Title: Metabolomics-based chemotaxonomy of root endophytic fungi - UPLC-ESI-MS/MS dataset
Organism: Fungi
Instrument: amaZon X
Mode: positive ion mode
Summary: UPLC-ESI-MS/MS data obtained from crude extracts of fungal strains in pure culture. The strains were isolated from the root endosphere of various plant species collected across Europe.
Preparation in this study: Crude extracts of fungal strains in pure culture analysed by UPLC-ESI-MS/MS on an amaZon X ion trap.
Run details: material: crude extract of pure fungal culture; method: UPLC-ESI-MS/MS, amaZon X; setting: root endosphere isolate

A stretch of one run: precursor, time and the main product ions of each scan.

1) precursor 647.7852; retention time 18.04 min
abundant [30-100%]: m/z 385.183 / 441.254 / 591.386
less abundant [5-30%]: m/z 234.996 / 273.070 / 291.090 / 329.108 / 347.138 / 423.153 / 442.194 / 535.283 / 592.362 / 601.476 / 630.428
low abundance [0-5%]: m/z 292.053 / 339.266 / 386.186 / 443.268 / 479.251 / 536.334 / 593.276 / 606.594

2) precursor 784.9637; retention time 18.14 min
abundant [30-100%]: m/z 599.421 / 600.452 / 772.561
less abundant [5-30%]: m/z 477.160 / 489.398 / 500.116 / 502.317 / 504.255 / 522.222 / 527.397 / 529.193 / 531.410 / 549.553 / 591.022 / 601.432 / 603.431 / 686.804 / 721.478 / 721.960 / 722.473 / 732.516 / 737.081 / 737.849 / 740.412 / 749.376 / 759.341 / 760.209 / 763.803 / 764.381 / 766.071 / 766.693 / 767.544 / 769.786 / 773.438 / 773.999 / 778.432

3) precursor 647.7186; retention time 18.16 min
abundant [30-100%]: m/z 385.196 / 441.269 / 591.295
less abundant [5-30%]: m/z 235.021 / 291.074 / 329.117 / 330.181 / 347.140 / 386.230 / 442.202 / 592.335 / 630.372
low abundance [0-5%]: m/z 273.108 / 367.086 / 403.301 / 423.173 / 442.378 / 443.261 / 535.335 / 536.342 / 593.312 / 601.423 / 620.911 / 635.801 / 636.901

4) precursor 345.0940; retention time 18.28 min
abundant [30-100%]: m/z 295.155 / 313.137 / 327.184
less abundant [5-30%]: m/z 187.073 / 189.162 / 191.126 / 201.115 / 203.116 / 205.073 / 225.093 / 235.093 / 237.089 / 239.111 / 244.966 / 253.143 / 263.113 / 267.154 / 271.086 / 277.131 / 284.152 / 285.147 / 307.108 / 324.963 / 325.283
low abundance [0-5%]: m/z 121.089 / 147.106 / 149.047 / 150.984 / 165.095 / 183.172 / 197.037 / 211.098 / 289.107 / 296.111 / 309.190 / 311.198

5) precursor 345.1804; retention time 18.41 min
abundant [30-100%]: m/z 244.924 / 295.152 / 313.173 / 327.200
less abundant [5-30%]: m/z 157.142 / 161.071 / 173.037 / 187.148 / 189.137 / 191.154 / 199.078 / 201.132 / 203.089 / 205.061 / 235.123 / 237.158 / 245.971 / 253.112 / 267.121 / 271.171 / 277.171 / 284.101 / 285.187 / 296.240 / 309.173 / 314.144 / 328.182
low abundance [0-5%]: m/z 135.110 / 175.117 / 185.061 / 211.094 / 239.100 / 240.231 / 287.069 / 311.102 / 325.251

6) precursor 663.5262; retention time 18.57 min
abundant [30-100%]: m/z 495.196 / 551.286 / 607.327
less abundant [5-30%]: m/z 336.174 / 496.206 / 543.409 / 549.319 / 550.279 / 552.214 / 552.396 / 608.284 / 617.683 / 625.142 / 625.804 / 643.506 / 645.021
low abundance [0-5%]: m/z 497.263 / 523.514 / 540.773 / 553.199 / 588.875 / 600.248 / 602.842 / 604.189 / 615.557 / 615.869 / 616.732 / 618.566 / 620.148 / 623.893 / 626.164 / 626.568 / 645.180 / 646.740 / 647.190 / 648.486

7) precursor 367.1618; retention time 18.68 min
abundant [30-100%]: m/z 177.013
less abundant [5-30%]: m/z 167.053 / 178.040 / 246.929 / 308.272 / 322.956 / 329.066 / 340.836 / 342.847 / 343.654 / 345.017 / 347.168 / 349.223 / 350.943 / 354.204
low abundance [0-5%]: m/z 141.897 / 325.062 / 337.715 / 337.861 / 339.917 / 344.368 / 345.774 / 346.692 / 349.946 / 354.835

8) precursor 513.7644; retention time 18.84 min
abundant [30-100%]: m/z 452.139 / 455.034 / 465.988 / 468.960 / 470.761 / 475.943 / 476.166 / 483.734 / 484.901 / 485.663 / 486.169 / 486.662 / 487.011 / 487.894 / 489.018 / 491.426 / 492.004 / 492.789 / 493.366 / 493.885 / 494.734 / 504.493 / 504.772 / 506.031 / 506.336 / 507.038 / 507.390 / 508.240 / 511.700
less abundant [5-30%]: m/z 468.708 / 471.343 / 473.081 / 487.293 / 504.253 / 505.157 / 508.837

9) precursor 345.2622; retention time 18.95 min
abundant [30-100%]: m/z 244.970 / 295.151 / 313.160 / 327.194
less abundant [5-30%]: m/z 109.074 / 147.068 / 149.077 / 151.053 / 159.018 / 161.174 / 172.990 / 175.052 / 185.056 / 187.164 / 189.165 / 191.146 / 199.097 / 201.168 / 203.150 / 205.044 / 211.085 / 220.994 / 235.198 / 237.124 / 239.057 / 253.101 / 267.177 / 271.151 / 277.189 / 285.103 / 289.157 / 296.201 / 309.192 / 314.214 / 325.201 / 328.192

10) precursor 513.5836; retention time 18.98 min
abundant [30-100%]: m/z 454.766 / 467.715 / 468.199 / 474.399 / 477.173 / 482.015 / 485.691 / 486.789 / 487.195 / 487.826 / 488.476 / 488.863 / 489.722 / 490.318 / 490.786 / 492.927 / 493.588 / 494.087 / 495.105 / 495.972 / 496.546 / 498.605 / 503.573 / 503.831 / 504.050 / 504.433 / 504.719 / 505.320 / 506.204 / 506.573 / 506.938 / 508.174 / 509.252 / 509.687 / 511.721
less abundant [5-30%]: m/z 483.714

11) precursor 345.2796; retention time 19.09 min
abundant [30-100%]: m/z 295.115 / 313.140 / 327.189
less abundant [5-30%]: m/z 109.058 / 147.127 / 149.065 / 183.068 / 187.052 / 189.114 / 191.177 / 201.125 / 203.096 / 235.083 / 237.116 / 239.080 / 267.175 / 277.113 / 296.116 / 309.181 / 325.141 / 328.210
low abundance [0-5%]: m/z 185.023 / 190.087 / 197.061 / 217.228 / 221.175 / 235.967 / 240.073 / 253.193 / 254.107 / 263.081 / 285.190 / 289.158 / 293.157 / 299.149 / 314.113

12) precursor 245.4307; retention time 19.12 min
abundant [30-100%]: m/z 120.080 / 133.018 / 161.120 / 163.146 / 167.022 / 172.947 / 173.143 / 175.049 / 199.081 / 213.960 / 217.052 / 218.015 / 225.866 / 226.879 / 227.879 / 228.100 / 231.842
less abundant [5-30%]: m/z 135.066 / 147.991 / 172.084 / 177.145 / 188.116 / 190.084 / 199.928 / 203.865

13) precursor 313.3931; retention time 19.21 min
abundant [30-100%]: m/z 109.088 / 179.173 / 238.225 / 239.186 / 254.001 / 257.187 / 289.733 / 294.084
less abundant [5-30%]: m/z 113.154 / 123.059 / 133.863 / 135.170 / 138.960 / 149.047 / 151.111 / 159.023 / 165.060 / 184.991 / 189.022 / 191.116 / 201.094 / 221.178 / 234.897 / 237.086 / 256.721 / 265.287 / 266.147 / 269.148 / 269.715 / 283.825 / 290.838 / 294.917 / 295.137 / 297.147 / 310.803

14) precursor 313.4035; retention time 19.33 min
abundant [30-100%]: m/z 109.117 / 111.056 / 123.135 / 151.125 / 238.756 / 257.184 / 294.161 / 295.168
less abundant [5-30%]: m/z 111.959 / 116.924 / 117.064 / 125.131 / 132.117 / 135.130 / 138.053 / 145.084 / 163.023 / 191.198 / 212.178 / 223.959 / 239.130 / 240.233 / 255.103 / 258.256 / 266.835 / 267.791 / 267.996 / 269.933 / 276.116 / 279.778 / 295.989 / 296.282 / 296.773 / 297.209 / 297.834 / 300.712

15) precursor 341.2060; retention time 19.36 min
abundant [30-100%]: m/z 109.041 / 111.046 / 117.053 / 121.046 / 123.138 / 124.122 / 163.178 / 193.076 / 247.277 / 248.178 / 249.117 / 265.216 / 281.054 / 283.116 / 284.253 / 285.235 / 285.959 / 286.252 / 287.881 / 294.718 / 295.843 / 297.678 / 304.130 / 307.834 / 313.337 / 322.212 / 323.290 / 324.054 / 325.287 / 331.726 / 337.408
less abundant [5-30%]: m/z 137.053 / 151.120 / 243.022 / 265.971 / 313.712
